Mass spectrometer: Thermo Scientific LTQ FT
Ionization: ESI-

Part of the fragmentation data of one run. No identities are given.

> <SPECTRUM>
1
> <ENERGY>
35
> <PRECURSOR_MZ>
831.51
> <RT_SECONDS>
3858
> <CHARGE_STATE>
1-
575.20[23] / 571.37[17] / 554.28[20] / 553.20[100] / 392.12[12]
391.09[60] / 297.10[15] / 277.14[20] / 255.22[48] / 241.00[15]

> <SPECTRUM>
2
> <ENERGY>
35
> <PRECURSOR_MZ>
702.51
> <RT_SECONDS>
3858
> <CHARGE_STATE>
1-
599.36[3] / 464.26[2] / 453.33[3] / 452.22[17] / 447.26[2]
268.28[16] / 267.20[100] / 256.24[3] / 255.23[28] / 253.19[2]

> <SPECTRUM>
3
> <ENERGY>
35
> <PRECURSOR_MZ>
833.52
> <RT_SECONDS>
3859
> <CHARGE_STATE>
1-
599.32[19] / 575.15[20] / 571.21[24] / 554.26[29] / 553.22[100]
413.26[11] / 391.13[72] / 296.97[14] / 255.29[34] / 241.05[25]

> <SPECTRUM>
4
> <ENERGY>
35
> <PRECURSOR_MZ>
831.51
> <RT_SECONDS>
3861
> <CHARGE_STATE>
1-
575.23[24] / 571.20[23] / 554.20[22] / 553.14[100] / 392.20[11]
391.16[65] / 297.00[12] / 277.16[17] / 255.27[39] / 241.10[18]

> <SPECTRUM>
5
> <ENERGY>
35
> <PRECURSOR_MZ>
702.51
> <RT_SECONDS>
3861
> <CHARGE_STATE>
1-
684.54[3] / 683.49[4] / 464.08[3] / 453.18[3] / 452.17[15]
446.34[2] / 268.17[14] / 267.15[100] / 256.13[3] / 255.14[33]

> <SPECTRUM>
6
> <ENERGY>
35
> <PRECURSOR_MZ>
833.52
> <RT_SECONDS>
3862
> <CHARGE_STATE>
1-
599.33[17] / 577.32[14] / 575.24[17] / 571.23[26] / 554.20[16]
553.27[100] / 391.14[57] / 297.00[16] / 255.32[32] / 241.05[15]

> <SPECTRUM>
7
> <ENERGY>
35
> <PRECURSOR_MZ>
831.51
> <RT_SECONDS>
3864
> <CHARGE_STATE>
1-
575.23[17] / 571.29[29] / 554.16[26] / 553.17[100] / 413.20[11]
391.11[57] / 296.96[11] / 277.34[12] / 255.25[33] / 241.04[20]

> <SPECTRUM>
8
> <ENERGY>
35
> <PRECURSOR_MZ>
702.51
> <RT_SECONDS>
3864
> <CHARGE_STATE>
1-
685.35[2] / 684.42[2] / 683.30[3] / 642.82[2] / 452.16[16]
447.26[2] / 268.32[14] / 267.28[100] / 256.32[3] / 255.32[31]

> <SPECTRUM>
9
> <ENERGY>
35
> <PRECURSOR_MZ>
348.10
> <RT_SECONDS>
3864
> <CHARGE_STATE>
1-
305.13[7] / 304.02[96] / 290.85[20] / 278.96[2] / 208.10[5]
207.00[100]

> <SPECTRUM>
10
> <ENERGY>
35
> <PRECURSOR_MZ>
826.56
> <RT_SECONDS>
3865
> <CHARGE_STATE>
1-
779.66[1] / 778.04[2] / 767.44[21] / 766.33[100] / 765.29[36]
764.32[69] / 757.51[1] / 279.36[3]

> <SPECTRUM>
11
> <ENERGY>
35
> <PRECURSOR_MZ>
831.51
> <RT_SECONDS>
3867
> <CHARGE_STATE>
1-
575.24[20] / 571.23[17] / 554.21[22] / 553.17[100] / 413.25[11]
391.13[58] / 297.13[17] / 277.10[12] / 255.20[41] / 240.94[17]

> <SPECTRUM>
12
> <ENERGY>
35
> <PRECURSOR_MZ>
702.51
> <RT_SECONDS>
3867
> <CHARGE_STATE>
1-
684.39[2] / 683.51[3] / 464.02[4] / 460.84[3] / 452.15[15]
434.22[3] / 268.28[22] / 267.19[100] / 256.28[3] / 255.32[28]

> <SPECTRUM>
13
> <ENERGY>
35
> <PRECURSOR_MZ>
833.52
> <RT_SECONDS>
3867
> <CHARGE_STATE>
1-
599.33[20] / 575.18[11] / 571.11[19] / 554.13[19] / 553.18[100]
391.16[51] / 297.00[15] / 277.22[10] / 255.20[31] / 240.93[12]

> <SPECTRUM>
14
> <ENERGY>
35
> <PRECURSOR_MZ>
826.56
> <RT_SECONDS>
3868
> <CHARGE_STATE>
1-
780.57[1] / 779.54[2] / 778.91[1] / 777.95[2] / 767.39[35]
766.35[100] / 765.52[61] / 764.33[81] / 279.23[2]

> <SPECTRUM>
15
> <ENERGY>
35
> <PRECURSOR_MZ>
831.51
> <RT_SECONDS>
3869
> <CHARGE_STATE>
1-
728.84[12] / 575.24[18] / 571.30[21] / 554.25[17] / 553.18[100]
413.14[15] / 391.18[54] / 277.06[15] / 255.28[35] / 240.90[18]

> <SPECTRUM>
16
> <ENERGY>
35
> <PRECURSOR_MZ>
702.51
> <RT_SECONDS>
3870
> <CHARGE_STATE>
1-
684.45[2] / 464.25[3] / 453.36[3] / 452.18[17] / 447.30[3]
434.18[2] / 268.27[15] / 267.17[100] / 256.13[3] / 255.15[31]

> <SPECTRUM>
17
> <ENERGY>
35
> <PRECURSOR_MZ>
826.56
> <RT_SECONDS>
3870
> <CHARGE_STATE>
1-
780.05[2] / 779.15[2] / 778.20[1] / 767.33[26] / 766.32[100]
765.39[34] / 764.34[63] / 280.34[2] / 279.24[2]

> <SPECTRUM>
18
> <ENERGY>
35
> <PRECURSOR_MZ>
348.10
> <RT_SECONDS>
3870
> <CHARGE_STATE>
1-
305.14[7] / 304.07[100] / 290.84[21] / 278.87[3] / 208.07[5]
207.00[96]

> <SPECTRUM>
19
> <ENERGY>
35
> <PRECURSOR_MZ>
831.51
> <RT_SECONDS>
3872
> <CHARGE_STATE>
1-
575.09[27] / 571.20[22] / 554.27[27] / 553.23[100] / 413.13[8]
391.15[59] / 296.95[16] / 277.18[20] / 255.19[36] / 240.96[15]

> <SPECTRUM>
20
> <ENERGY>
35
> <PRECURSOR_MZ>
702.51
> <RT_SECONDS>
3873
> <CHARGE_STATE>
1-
685.61[4] / 683.47[4] / 460.78[2] / 453.31[2] / 452.21[15]
447.25[4] / 268.20[11] / 267.14[100] / 256.26[3] / 255.28[28]

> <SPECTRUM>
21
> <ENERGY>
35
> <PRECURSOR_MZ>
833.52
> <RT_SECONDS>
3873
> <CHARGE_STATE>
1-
599.33[21] / 577.25[13] / 575.12[22] / 571.21[30] / 554.34[34]
553.21[100] / 391.16[68] / 297.02[14] / 255.20[45] / 241.07[16]

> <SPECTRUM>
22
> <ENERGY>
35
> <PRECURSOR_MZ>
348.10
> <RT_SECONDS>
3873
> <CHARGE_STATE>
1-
305.17[8] / 304.07[100] / 290.84[19] / 278.87[3] / 208.01[5]
207.00[98]

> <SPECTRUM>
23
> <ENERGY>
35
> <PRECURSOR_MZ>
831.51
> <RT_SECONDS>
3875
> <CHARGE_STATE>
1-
575.17[28] / 571.18[18] / 554.30[20] / 553.22[100] / 392.09[15]
391.13[71] / 297.06[14] / 277.13[14] / 255.20[41] / 241.03[18]

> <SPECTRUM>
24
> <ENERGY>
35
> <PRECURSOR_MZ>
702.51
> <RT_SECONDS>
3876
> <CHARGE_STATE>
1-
686.24[2] / 685.42[3] / 683.70[2] / 464.19[2] / 453.13[4]
452.13[15] / 268.17[15] / 267.20[100] / 256.26[4] / 255.17[30]

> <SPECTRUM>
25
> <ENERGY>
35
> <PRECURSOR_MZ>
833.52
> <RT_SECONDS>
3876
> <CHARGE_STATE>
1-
599.32[15] / 575.18[20] / 571.19[22] / 554.29[29] / 553.19[100]
392.18[10] / 391.08[65] / 297.06[16] / 255.16[43] / 240.99[15]

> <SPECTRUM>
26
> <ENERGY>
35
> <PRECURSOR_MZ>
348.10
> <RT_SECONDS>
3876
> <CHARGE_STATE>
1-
320.95[1] / 305.17[8] / 304.07[98] / 290.90[17] / 207.99[4]
206.98[100]

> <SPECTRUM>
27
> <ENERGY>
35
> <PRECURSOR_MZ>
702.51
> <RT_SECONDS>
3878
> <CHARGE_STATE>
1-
686.47[2] / 685.50[4] / 683.49[4] / 642.82[2] / 453.18[3]
452.21[15] / 268.21[12] / 267.18[100] / 256.33[4] / 255.21[31]

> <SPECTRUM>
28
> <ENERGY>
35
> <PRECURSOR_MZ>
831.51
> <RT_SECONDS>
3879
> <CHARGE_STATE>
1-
575.14[31] / 571.27[20] / 554.26[15] / 553.16[100] / 391.07[53]
296.96[16] / 277.20[16] / 256.33[8] / 255.30[46] / 241.08[15]

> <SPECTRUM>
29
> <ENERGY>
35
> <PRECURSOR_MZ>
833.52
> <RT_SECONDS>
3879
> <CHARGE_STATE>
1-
599.28[13] / 575.12[10] / 571.31[19] / 554.27[31] / 553.20[100]
391.99[11] / 391.08[53] / 297.14[17] / 255.26[35] / 241.03[14]

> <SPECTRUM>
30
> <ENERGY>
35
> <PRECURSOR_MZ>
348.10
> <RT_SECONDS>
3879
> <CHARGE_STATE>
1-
305.09[7] / 304.01[100] / 290.91[20] / 278.99[2] / 208.07[4]
207.00[97]

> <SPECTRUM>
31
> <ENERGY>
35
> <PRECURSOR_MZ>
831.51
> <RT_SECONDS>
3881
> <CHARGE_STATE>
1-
575.16[27] / 571.21[15] / 554.23[20] / 553.16[100] / 413.11[11]
391.07[58] / 297.04[12] / 277.24[14] / 255.20[38] / 241.10[12]

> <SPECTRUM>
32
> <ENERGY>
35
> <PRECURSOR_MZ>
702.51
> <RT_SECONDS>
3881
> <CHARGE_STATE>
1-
685.44[2] / 684.44[3] / 683.54[2] / 453.16[2] / 452.19[11]
447.26[5] / 268.28[14] / 267.22[100] / 256.32[3] / 255.29[24]

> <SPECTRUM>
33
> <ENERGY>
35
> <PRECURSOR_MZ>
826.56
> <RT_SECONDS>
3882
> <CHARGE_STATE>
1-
780.14[2] / 779.18[2] / 778.03[2] / 767.32[24] / 766.38[100]
765.48[50] / 764.30[85] / 279.31[2]

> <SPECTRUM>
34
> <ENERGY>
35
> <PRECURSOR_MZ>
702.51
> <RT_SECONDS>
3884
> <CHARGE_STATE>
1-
685.56[3] / 683.52[2] / 623.11[2] / 464.25[3] / 453.23[2]
452.21[17] / 268.22[16] / 267.16[100] / 256.24[5] / 255.24[27]

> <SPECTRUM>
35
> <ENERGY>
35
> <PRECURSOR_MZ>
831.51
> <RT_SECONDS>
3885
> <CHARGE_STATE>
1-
575.17[22] / 571.26[20] / 554.29[22] / 553.18[100] / 392.23[9]
391.08[62] / 296.85[16] / 277.22[10] / 255.17[35] / 240.99[22]

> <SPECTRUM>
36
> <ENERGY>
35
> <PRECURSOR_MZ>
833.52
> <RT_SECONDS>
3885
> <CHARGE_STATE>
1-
599.28[13] / 575.23[22] / 571.25[27] / 554.34[29] / 553.22[100]
392.20[12] / 391.10[67] / 297.07[11] / 255.24[42] / 241.02[15]

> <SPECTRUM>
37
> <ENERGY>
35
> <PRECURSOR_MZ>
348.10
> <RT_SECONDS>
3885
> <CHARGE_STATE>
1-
305.10[7] / 303.99[92] / 290.86[18] / 280.83[1] / 278.81[2]
208.02[4] / 206.95[100]

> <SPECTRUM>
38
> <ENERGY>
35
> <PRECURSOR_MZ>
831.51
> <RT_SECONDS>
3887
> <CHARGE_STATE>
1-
575.28[15] / 571.24[21] / 554.28[21] / 553.19[100] / 413.21[13]
391.12[46] / 297.03[15] / 277.22[14] / 255.31[35] / 241.05[19]

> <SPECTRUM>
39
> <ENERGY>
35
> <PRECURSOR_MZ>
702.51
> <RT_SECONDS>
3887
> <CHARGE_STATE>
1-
700.83[2] / 683.64[2] / 461.04[2] / 453.24[2] / 452.17[15]
268.25[15] / 267.19[100] / 256.20[5] / 255.20[26] / 253.32[3]

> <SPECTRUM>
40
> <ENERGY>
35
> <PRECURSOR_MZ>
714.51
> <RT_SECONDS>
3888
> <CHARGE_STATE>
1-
668.22[3] / 459.33[4] / 453.10[6] / 452.21[29] / 280.30[17]
279.17[100] / 278.14[9] / 277.24[39] / 256.13[7] / 255.23[45]

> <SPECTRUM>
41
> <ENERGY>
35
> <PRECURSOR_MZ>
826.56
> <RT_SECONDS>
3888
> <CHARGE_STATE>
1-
779.51[3] / 777.95[2] / 767.30[21] / 766.32[100] / 765.28[34]
764.31[69] / 279.32[2]

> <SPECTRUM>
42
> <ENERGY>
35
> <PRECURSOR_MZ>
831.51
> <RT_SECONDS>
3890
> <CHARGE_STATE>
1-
575.17[25] / 571.16[22] / 554.24[27] / 553.22[100] / 392.17[12]
391.11[67] / 297.00[14] / 277.19[20] / 255.18[39] / 240.98[19]

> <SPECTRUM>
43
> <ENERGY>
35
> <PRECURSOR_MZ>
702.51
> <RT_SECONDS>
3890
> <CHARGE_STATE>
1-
684.50[2] / 683.31[3] / 642.72[4] / 453.30[4] / 452.21[13]
447.19[3] / 268.23[14] / 267.20[100] / 256.22[3] / 255.17[35]

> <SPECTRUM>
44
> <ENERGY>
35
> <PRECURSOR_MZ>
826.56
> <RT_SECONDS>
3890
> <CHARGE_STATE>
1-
779.62[3] / 777.86[2] / 767.36[21] / 766.38[100] / 765.49[43]
764.34[81] / 757.40[1] / 279.36[2]

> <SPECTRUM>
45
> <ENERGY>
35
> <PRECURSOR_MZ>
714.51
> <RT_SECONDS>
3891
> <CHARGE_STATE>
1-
671.07[6] / 667.10[5] / 459.24[5] / 452.05[23] / 280.17[11]
279.20[100] / 278.13[5] / 277.12[51] / 256.27[6] / 255.32[43]

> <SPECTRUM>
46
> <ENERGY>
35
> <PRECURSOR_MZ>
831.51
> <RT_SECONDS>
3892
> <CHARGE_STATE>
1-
575.16[21] / 571.30[23] / 554.23[20] / 553.19[100] / 392.14[11]
391.08[55] / 296.94[15] / 277.17[18] / 255.16[46] / 241.08[16]

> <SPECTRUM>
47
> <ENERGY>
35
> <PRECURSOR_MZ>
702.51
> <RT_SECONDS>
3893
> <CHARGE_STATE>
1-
686.47[3] / 685.44[4] / 684.46[3] / 683.42[3] / 453.29[3]
452.21[13] / 268.28[16] / 267.19[100] / 256.23[6] / 255.20[27]

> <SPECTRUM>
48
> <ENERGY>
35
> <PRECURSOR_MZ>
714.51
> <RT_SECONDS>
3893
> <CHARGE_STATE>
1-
668.58[4] / 459.14[4] / 453.19[4] / 452.12[23] / 280.23[13]
279.20[100] / 278.27[7] / 277.10[40] / 256.26[4] / 255.21[43]

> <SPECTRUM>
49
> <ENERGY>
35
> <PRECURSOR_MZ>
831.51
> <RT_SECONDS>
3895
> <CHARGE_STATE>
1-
575.14[21] / 571.17[26] / 554.28[19] / 553.23[100] / 413.10[14]
391.20[49] / 297.12[16] / 277.24[16] / 255.21[40] / 240.94[18]

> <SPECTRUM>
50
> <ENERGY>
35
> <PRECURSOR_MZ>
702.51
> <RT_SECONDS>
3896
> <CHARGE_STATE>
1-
686.37[2] / 685.56[2] / 684.50[2] / 453.21[2] / 452.17[16]
447.25[2] / 268.22[11] / 267.14[100] / 256.25[3] / 255.21[27]

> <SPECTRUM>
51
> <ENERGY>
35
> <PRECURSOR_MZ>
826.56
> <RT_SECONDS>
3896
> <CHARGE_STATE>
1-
779.94[3] / 778.99[3] / 767.32[25] / 766.31[100] / 765.42[46]
764.29[80] / 279.23[2]

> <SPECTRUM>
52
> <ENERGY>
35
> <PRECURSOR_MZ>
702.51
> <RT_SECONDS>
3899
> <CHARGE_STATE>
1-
685.50[4] / 683.54[3] / 453.35[3] / 452.19[15] / 447.24[2]
268.18[18] / 267.19[100] / 256.14[3] / 255.23[31] / 253.23[2]

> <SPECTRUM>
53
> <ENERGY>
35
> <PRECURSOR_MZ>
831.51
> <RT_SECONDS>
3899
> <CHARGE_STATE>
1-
575.07[15] / 571.27[25] / 554.33[20] / 553.29[100] / 413.15[16]
391.07[63] / 297.02[18] / 277.17[15] / 255.17[39] / 240.98[15]

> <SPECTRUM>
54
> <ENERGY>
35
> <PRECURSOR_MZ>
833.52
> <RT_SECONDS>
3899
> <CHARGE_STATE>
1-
599.36[14] / 575.13[18] / 571.22[20] / 554.19[28] / 553.17[100]
392.12[15] / 391.11[64] / 297.02[15] / 255.15[36] / 241.05[13]

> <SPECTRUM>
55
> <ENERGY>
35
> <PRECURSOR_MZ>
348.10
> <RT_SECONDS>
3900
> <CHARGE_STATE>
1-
305.07[8] / 304.06[100] / 290.86[19] / 207.98[6] / 206.98[98]

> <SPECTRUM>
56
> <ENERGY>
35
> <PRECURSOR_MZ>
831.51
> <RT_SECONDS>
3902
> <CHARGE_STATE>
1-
769.52[10] / 575.27[23] / 571.20[27] / 554.31[21] / 553.21[100]
391.19[69] / 297.04[13] / 277.20[13] / 255.30[41] / 241.05[20]

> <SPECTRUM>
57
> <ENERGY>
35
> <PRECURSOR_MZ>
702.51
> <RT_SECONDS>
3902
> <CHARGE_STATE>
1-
686.46[3] / 685.45[5] / 683.39[2] / 453.10[4] / 452.11[16]
447.16[2] / 268.20[15] / 267.18[100] / 256.34[3] / 255.18[28]

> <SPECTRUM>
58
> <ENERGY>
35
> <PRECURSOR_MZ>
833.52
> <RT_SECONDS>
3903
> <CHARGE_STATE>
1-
599.32[17] / 575.10[18] / 571.29[26] / 554.19[29] / 553.22[100]
392.26[11] / 391.13[71] / 297.02[18] / 255.31[47] / 240.89[14]

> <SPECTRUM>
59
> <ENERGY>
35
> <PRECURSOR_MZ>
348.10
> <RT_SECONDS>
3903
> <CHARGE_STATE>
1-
305.10[8] / 304.03[96] / 290.87[19] / 278.95[2] / 208.07[4]
206.97[100]

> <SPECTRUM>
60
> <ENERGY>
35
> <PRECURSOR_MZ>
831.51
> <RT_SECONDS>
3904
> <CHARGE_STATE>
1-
575.11[19] / 571.31[25] / 554.25[24] / 553.17[100] / 392.16[11]
391.11[49] / 297.08[22] / 277.16[15] / 255.28[41] / 241.06[13]

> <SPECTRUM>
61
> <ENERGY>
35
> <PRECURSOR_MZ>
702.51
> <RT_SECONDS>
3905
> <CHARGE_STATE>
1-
685.57[4] / 683.56[3] / 599.31[2] / 453.29[3] / 452.24[16]
447.27[2] / 268.26[16] / 267.20[100] / 256.27[4] / 255.24[29]

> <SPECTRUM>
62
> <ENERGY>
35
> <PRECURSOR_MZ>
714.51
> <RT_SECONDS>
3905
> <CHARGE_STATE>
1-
670.91[5] / 453.22[3] / 452.18[21] / 434.14[3] / 280.30[11]
279.17[100] / 278.05[6] / 277.18[42] / 256.23[7] / 255.23[34]

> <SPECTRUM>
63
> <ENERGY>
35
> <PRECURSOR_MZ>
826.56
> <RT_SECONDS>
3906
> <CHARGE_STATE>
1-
780.25[3] / 779.30[4] / 778.16[2] / 767.32[24] / 766.37[100]
765.52[53] / 764.27[81] / 688.55[1] / 279.31[3]

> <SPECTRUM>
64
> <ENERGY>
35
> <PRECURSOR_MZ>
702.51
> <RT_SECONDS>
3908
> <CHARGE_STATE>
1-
685.46[3] / 684.41[2] / 683.41[3] / 464.23[3] / 453.25[2]
452.23[14] / 268.27[16] / 267.19[100] / 256.29[6] / 255.19[28]

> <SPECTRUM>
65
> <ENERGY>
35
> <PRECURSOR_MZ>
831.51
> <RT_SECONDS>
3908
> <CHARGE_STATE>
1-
575.14[26] / 571.27[16] / 554.18[26] / 553.25[100] / 392.24[15]
391.02[74] / 297.01[20] / 277.14[18] / 255.25[55] / 241.02[17]

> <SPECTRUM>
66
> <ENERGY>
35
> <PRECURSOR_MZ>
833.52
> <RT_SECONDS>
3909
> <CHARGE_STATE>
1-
599.41[15] / 575.18[17] / 571.18[30] / 554.21[35] / 553.17[100]
391.06[67] / 296.96[12] / 277.17[10] / 255.20[47] / 240.97[12]

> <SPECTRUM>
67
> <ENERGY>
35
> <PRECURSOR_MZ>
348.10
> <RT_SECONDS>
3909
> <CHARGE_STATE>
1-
313.94[1] / 305.13[10] / 304.03[99] / 290.90[17] / 278.90[2]
207.92[7] / 206.94[100]

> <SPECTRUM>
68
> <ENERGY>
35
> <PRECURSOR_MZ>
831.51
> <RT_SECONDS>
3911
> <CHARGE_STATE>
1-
769.28[12] / 575.19[26] / 571.30[16] / 554.11[18] / 553.17[100]
391.16[51] / 297.04[19] / 277.19[19] / 255.29[36] / 241.03[15]

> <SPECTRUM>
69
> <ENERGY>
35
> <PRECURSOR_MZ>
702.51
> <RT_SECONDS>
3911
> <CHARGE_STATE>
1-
686.48[3] / 683.48[2] / 642.83[2] / 464.16[2] / 453.20[4]
452.18[20] / 268.17[15] / 267.19[100] / 256.17[4] / 255.16[28]

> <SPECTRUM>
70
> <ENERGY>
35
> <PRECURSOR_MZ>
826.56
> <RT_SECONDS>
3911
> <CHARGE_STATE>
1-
780.38[2] / 779.69[1] / 779.02[1] / 778.10[2] / 767.37[21]
766.41[100] / 765.48[47] / 764.35[77] / 279.33[1]

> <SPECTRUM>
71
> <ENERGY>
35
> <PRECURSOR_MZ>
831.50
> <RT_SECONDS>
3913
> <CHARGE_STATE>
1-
575.14[23] / 571.22[22] / 554.23[20] / 553.17[100] / 392.23[9]
391.11[51] / 296.90[16] / 277.25[17] / 255.14[45] / 241.07[18]

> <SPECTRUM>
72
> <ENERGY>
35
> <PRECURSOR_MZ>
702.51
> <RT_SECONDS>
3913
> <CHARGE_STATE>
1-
685.57[3] / 684.47[2] / 683.59[3] / 599.37[2] / 453.28[2]
452.19[13] / 268.13[18] / 267.12[100] / 256.25[4] / 255.27[30]

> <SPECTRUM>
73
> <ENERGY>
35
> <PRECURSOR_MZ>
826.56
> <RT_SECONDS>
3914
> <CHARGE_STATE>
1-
780.42[1] / 779.41[3] / 778.00[2] / 767.38[19] / 766.35[100]
765.33[28] / 764.33[62] / 279.33[2]

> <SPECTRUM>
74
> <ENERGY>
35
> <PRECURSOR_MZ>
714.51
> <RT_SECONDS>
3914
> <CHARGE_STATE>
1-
670.98[4] / 459.21[4] / 453.28[4] / 452.19[28] / 280.28[15]
279.20[100] / 278.22[8] / 277.26[42] / 256.29[8] / 255.27[36]

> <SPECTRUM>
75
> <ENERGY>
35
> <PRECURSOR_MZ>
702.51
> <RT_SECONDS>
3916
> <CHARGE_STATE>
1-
685.38[3] / 684.37[3] / 683.47[4] / 453.23[4] / 452.11[12]
268.16[11] / 267.14[100] / 256.19[4] / 255.26[23] / 253.29[2]

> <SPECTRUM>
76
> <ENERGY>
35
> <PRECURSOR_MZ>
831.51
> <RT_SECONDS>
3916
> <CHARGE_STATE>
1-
728.82[13] / 575.21[18] / 571.26[13] / 554.29[17] / 553.20[100]
391.13[46] / 297.01[12] / 277.31[11] / 255.09[30] / 241.05[16]

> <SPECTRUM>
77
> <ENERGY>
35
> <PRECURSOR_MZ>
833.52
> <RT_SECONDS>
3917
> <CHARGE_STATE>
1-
599.33[11] / 575.14[17] / 571.15[19] / 554.21[24] / 553.19[100]
392.12[12] / 391.17[61] / 297.00[13] / 255.13[34] / 241.04[16]

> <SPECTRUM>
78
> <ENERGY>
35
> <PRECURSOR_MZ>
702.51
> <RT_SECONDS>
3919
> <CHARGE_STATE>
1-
686.36[3] / 683.59[2] / 642.79[2] / 599.32[2] / 452.30[16]
446.31[2] / 268.19[16] / 267.16[100] / 256.08[3] / 255.23[27]

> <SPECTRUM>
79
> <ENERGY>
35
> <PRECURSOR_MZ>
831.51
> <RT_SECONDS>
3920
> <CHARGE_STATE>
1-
575.12[21] / 571.24[15] / 554.19[26] / 553.21[100] / 392.15[10]
391.05[53] / 296.85[12] / 277.27[15] / 255.26[43] / 240.92[16]

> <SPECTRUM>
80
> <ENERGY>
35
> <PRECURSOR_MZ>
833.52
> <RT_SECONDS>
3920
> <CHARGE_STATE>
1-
575.20[12] / 571.31[19] / 554.18[22] / 553.19[100] / 392.20[10]
391.14[55] / 297.05[11] / 277.29[9] / 255.22[38] / 241.02[13]

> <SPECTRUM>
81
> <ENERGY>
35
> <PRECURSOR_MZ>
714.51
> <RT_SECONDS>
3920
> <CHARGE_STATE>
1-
667.23[3] / 460.28[4] / 459.34[4] / 452.25[23] / 280.21[10]
279.19[100] / 278.27[7] / 277.20[31] / 256.19[6] / 255.20[37]

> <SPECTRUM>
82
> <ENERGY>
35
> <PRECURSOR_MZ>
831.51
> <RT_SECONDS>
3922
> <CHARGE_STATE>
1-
575.15[22] / 571.22[22] / 554.27[22] / 553.15[100] / 413.09[9]
391.09[58] / 297.04[17] / 277.19[14] / 255.22[42] / 240.97[19]

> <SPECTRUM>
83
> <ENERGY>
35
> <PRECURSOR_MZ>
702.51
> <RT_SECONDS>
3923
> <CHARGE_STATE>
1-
686.63[3] / 685.28[7] / 683.46[3] / 453.13[2] / 452.18[19]
447.37[3] / 268.24[16] / 267.14[100] / 256.27[3] / 255.19[28]

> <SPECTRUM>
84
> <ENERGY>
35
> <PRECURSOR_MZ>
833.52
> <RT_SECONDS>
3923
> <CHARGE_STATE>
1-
599.24[12] / 575.21[20] / 571.21[32] / 554.22[27] / 553.17[100]
392.28[14] / 391.13[73] / 297.04[18] / 255.18[46] / 240.99[18]

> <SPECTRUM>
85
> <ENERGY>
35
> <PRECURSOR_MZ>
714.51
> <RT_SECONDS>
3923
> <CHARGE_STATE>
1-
671.06[4] / 459.23[3] / 453.34[5] / 452.22[21] / 434.18[2]
280.25[15] / 279.10[100] / 277.25[39] / 256.26[3] / 255.21[35]

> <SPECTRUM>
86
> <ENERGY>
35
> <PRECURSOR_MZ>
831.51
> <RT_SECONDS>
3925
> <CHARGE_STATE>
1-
728.81[8] / 575.22[20] / 571.26[18] / 554.16[13] / 553.21[100]
391.10[47] / 296.96[14] / 277.17[15] / 255.18[32] / 241.00[17]

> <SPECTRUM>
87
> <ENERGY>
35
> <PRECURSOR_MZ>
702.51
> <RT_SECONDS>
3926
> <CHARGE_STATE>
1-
686.51[2] / 685.42[3] / 683.38[3] / 464.14[2] / 452.22[16]
447.20[2] / 268.28[14] / 267.17[100] / 256.20[4] / 255.20[27]

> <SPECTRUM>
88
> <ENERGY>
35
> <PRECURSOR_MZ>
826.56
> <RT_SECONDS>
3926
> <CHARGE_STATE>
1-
779.73[1] / 778.92[1] / 777.94[2] / 767.31[19] / 766.31[100]
765.33[35] / 764.33[77] / 279.21[2]

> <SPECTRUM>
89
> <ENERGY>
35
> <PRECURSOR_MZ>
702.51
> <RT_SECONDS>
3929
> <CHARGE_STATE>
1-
685.63[3] / 684.48[2] / 683.59[3] / 452.26[18] / 447.28[3]
268.24[13] / 267.15[100] / 256.21[3] / 255.10[30] / 253.19[2]

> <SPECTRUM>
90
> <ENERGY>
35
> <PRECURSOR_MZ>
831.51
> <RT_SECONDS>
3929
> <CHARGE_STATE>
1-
575.09[23] / 571.19[22] / 554.27[24] / 553.21[100] / 413.11[17]
391.12[71] / 297.06[17] / 277.24[17] / 255.20[46] / 240.95[16]

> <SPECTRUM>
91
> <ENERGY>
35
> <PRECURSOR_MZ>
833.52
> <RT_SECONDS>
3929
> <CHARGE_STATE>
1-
599.32[15] / 575.31[13] / 571.20[22] / 554.19[25] / 553.17[100]
392.12[16] / 391.05[60] / 297.08[17] / 255.18[45] / 241.04[18]

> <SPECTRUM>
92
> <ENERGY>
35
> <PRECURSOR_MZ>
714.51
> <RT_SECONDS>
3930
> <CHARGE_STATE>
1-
670.99[6] / 476.13[4] / 453.24[6] / 452.21[26] / 280.26[17]
279.20[100] / 278.44[14] / 277.20[33] / 256.32[6] / 255.20[40]

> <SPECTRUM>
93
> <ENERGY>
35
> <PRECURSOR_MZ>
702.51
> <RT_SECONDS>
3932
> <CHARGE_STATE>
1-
685.66[3] / 684.52[2] / 683.59[4] / 453.23[2] / 452.17[17]
447.29[4] / 268.17[14] / 267.16[100] / 256.25[4] / 255.25[29]

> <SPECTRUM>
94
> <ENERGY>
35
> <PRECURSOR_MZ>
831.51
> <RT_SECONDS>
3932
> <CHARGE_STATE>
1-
575.15[25] / 571.11[17] / 554.30[20] / 553.26[100] / 413.16[11]
391.12[58] / 297.07[16] / 277.17[13] / 255.25[37] / 240.91[19]

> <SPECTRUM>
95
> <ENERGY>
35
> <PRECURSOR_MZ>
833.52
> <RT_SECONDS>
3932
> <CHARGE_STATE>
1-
599.42[17] / 577.21[16] / 575.14[14] / 571.30[29] / 554.26[27]
553.18[100] / 391.10[65] / 296.96[19] / 255.14[43] / 241.13[20]

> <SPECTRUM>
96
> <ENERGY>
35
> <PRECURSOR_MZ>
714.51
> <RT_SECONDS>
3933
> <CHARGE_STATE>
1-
671.17[10] / 459.22[5] / 453.24[5] / 452.26[27] / 280.23[19]
279.20[100] / 278.25[11] / 277.20[38] / 256.16[9] / 255.19[55]

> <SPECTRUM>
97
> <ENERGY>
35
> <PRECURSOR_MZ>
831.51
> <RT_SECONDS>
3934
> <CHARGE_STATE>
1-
575.25[25] / 571.20[25] / 554.30[24] / 553.25[100] / 413.20[11]
391.14[60] / 297.13[26] / 277.15[22] / 255.30[46] / 241.01[23]

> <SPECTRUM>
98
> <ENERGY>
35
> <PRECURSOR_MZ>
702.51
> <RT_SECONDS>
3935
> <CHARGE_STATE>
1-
686.77[3] / 684.41[3] / 683.39[3] / 453.30[6] / 452.25[16]
447.24[3] / 268.23[21] / 267.18[100] / 256.34[5] / 255.24[27]

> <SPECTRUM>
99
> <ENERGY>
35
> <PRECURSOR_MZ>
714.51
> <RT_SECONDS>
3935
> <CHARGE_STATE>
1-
670.99[3] / 459.21[4] / 453.15[8] / 452.17[22] / 280.27[13]
279.16[100] / 278.52[16] / 277.15[38] / 256.26[4] / 255.18[33]

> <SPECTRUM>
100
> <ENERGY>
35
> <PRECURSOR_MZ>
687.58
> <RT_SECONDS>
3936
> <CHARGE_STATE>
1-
642.48[25] / 641.48[100]
